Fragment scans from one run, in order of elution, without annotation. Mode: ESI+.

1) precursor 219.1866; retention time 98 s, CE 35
219.107 (1), 219.152 (1), 219.187 (100), 219.231 (1), 219.279 (1)

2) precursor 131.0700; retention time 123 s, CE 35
69.071 (40), 86.061 (45), 86.097 (100), 115.040 (55)

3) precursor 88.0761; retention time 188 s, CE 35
51.626 (8), 70.410 (11), 72.081 (100)

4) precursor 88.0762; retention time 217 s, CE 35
58.470 (19), 72.081 (100), 83.767 (17), 84.186 (17)

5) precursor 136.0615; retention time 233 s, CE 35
119.035 (1), 136.062 (100)

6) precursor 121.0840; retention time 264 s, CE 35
52.764 (27), 59.459 (34), 60.955 (30), 77.524 (31), 84.577 (39), 95.380 (32), 100.024 (100), 113.458 (32), 118.035 (71), 118.348 (35)

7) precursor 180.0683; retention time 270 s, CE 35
84.071 (39), 86.124 (40), 124.024 (74), 137.035 (100)

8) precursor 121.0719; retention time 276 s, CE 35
61.040 (100)

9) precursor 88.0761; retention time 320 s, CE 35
50.629 (11), 55.748 (11), 56.238 (10), 56.639 (9), 72.081 (100), 84.467 (12), 86.329 (13)

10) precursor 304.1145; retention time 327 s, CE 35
86.060 (21), 104.071 (100)

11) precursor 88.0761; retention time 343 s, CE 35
50.370 (9), 52.049 (9), 72.081 (100)

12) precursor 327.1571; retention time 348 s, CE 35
212.095 (100)

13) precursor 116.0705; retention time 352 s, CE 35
70.066 (100), 116.071 (46)

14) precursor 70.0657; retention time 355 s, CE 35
68.050 (2), 70.066 (100)

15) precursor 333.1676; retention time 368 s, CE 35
212.095 (100)

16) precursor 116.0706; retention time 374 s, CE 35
70.066 (100), 116.071 (45)

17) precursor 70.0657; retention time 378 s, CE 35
68.050 (1), 70.066 (100)

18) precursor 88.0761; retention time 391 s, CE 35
72.081 (100), 79.110 (13)

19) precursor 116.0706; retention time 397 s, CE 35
70.066 (100), 116.071 (46)

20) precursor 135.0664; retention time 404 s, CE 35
67.731 (83), 85.489 (77), 91.055 (85), 91.288 (76), 96.958 (100), 117.643 (88), 126.144 (84)

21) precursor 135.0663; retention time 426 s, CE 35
61.770 (70), 62.281 (68), 66.337 (66), 90.056 (100), 92.458 (81), 95.627 (71), 120.873 (97)

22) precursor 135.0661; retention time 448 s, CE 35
62.412 (77), 64.290 (80), 64.391 (71), 67.225 (75), 77.522 (100), 93.791 (77)

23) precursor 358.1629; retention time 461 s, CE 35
212.095 (100)

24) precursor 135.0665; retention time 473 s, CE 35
52.177 (73), 55.482 (78), 64.846 (88), 69.571 (85), 70.689 (92), 80.822 (86), 88.036 (97), 128.055 (100)

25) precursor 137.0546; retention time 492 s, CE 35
67.998 (32), 68.697 (30), 76.031 (73), 82.470 (37), 91.050 (100), 92.827 (32), 118.827 (36)

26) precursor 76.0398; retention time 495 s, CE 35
51.005 (10), 64.235 (14), 76.040 (100)

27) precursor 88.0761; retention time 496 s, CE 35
50.010 (12), 50.134 (11), 50.419 (11), 50.479 (11), 59.304 (10), 72.081 (100), 80.218 (14)

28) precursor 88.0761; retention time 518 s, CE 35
56.068 (12), 57.792 (12), 67.636 (14), 72.081 (100)

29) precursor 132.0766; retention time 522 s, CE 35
86.051 (16), 86.061 (25), 86.097 (86), 90.055 (85), 132.076 (100)

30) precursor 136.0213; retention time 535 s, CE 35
53.136 (68), 72.977 (78), 84.638 (87), 89.579 (83), 91.533 (77), 107.897 (89), 117.041 (100)

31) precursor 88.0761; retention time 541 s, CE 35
61.211 (10), 72.081 (100), 73.066 (12)

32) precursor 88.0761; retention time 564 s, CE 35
55.055 (13), 70.066 (10), 72.081 (100), 73.066 (45)

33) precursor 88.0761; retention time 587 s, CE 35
72.081 (100), 74.111 (14), 84.507 (13), 84.950 (16)

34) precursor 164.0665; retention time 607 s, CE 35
118.087 (42), 120.082 (100), 124.088 (35), 149.024 (25)

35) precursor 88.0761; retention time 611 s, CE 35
66.692 (11), 69.206 (11), 72.081 (100), 72.745 (10)

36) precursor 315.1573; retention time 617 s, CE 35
212.095 (100)

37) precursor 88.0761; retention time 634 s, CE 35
51.816 (13), 63.720 (13), 72.081 (100)

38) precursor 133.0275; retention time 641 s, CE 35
62.616 (14), 88.022 (100), 91.286 (43), 129.825 (21)

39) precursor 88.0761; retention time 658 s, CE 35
52.453 (12), 53.685 (12), 57.407 (13), 59.207 (16), 71.228 (13), 72.081 (100), 72.982 (13), 80.448 (16)

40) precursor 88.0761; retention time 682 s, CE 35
51.322 (12), 57.619 (13), 63.561 (12), 68.808 (14), 72.081 (100), 76.822 (13), 80.065 (15), 83.722 (15)

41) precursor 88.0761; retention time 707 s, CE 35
50.703 (12), 50.721 (12), 53.480 (12), 59.958 (12), 72.081 (100), 74.143 (13), 74.413 (15), 75.608 (13), 75.769 (13), 81.039 (15)

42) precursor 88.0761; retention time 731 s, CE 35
50.372 (14), 59.090 (14), 72.081 (100), 75.341 (14), 75.607 (15), 76.631 (18)

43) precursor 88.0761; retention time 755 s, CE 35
52.347 (13), 58.066 (15), 70.818 (13), 72.081 (100), 79.728 (13)

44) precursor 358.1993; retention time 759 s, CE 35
212.095 (100)

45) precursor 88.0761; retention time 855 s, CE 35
58.116 (13), 67.900 (17), 72.081 (100), 73.426 (15), 75.794 (17)

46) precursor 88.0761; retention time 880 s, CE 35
50.003 (14), 55.731 (14), 67.807 (18), 72.081 (100), 73.085 (36), 79.227 (17), 80.262 (17)

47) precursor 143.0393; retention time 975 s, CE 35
69.882 (2), 78.998 (3), 81.001 (2), 97.008 (16), 97.066 (2), 102.013 (3), 120.024 (100), 124.915 (2), 124.937 (4), 143.039 (2)

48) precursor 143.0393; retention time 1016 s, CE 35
54.080 (2), 78.998 (3), 97.008 (15), 97.102 (4), 102.013 (4), 120.024 (100), 124.938 (4), 143.040 (5)

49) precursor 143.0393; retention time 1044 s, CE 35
83.086 (3), 97.008 (17), 97.102 (3), 102.013 (4), 120.024 (100), 124.938 (5), 143.040 (3)

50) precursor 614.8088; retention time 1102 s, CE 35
128.953 (100), 128.992 (2), 446.845 (3)

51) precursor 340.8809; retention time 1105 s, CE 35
128.953 (100), 234.917 (4)

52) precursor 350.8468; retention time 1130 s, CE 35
144.927 (25), 160.901 (100)

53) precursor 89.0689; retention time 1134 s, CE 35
58.397 (15), 58.524 (15), 65.672 (16), 72.081 (100), 73.085 (43)

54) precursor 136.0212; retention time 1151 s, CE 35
95.090 (3), 136.021 (100)

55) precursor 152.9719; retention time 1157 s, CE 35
90.433 (5), 104.499 (5), 104.594 (5), 112.980 (7), 128.953 (100)

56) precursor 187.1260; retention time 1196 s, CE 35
83.086 (18), 88.022 (46), 100.935 (9), 112.980 (15), 128.953 (100), 146.926 (22), 187.126 (33)

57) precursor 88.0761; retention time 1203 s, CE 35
55.813 (13), 67.222 (14), 67.384 (16), 71.964 (15), 72.081 (100), 73.085 (21), 82.587 (14)

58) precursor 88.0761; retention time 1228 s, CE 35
60.906 (3), 70.066 (19), 85.121 (3), 88.076 (100)

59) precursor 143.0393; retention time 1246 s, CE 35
73.919 (2), 97.008 (15), 102.013 (4), 120.024 (100), 124.938 (3), 143.040 (3)

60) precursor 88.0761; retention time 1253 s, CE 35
50.556 (13), 51.359 (11), 72.081 (100)

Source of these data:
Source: Mus musculus
Mass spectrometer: Thermo Q Exactive Orbitrap
Treatment: 13C-glucose infusion of dam for 3 hours
Material: fetal heart
Time: embryonic day 10
Health: diabetic pregnancy (hyperglycemic)
Genotype: Akita diabetic dam
Data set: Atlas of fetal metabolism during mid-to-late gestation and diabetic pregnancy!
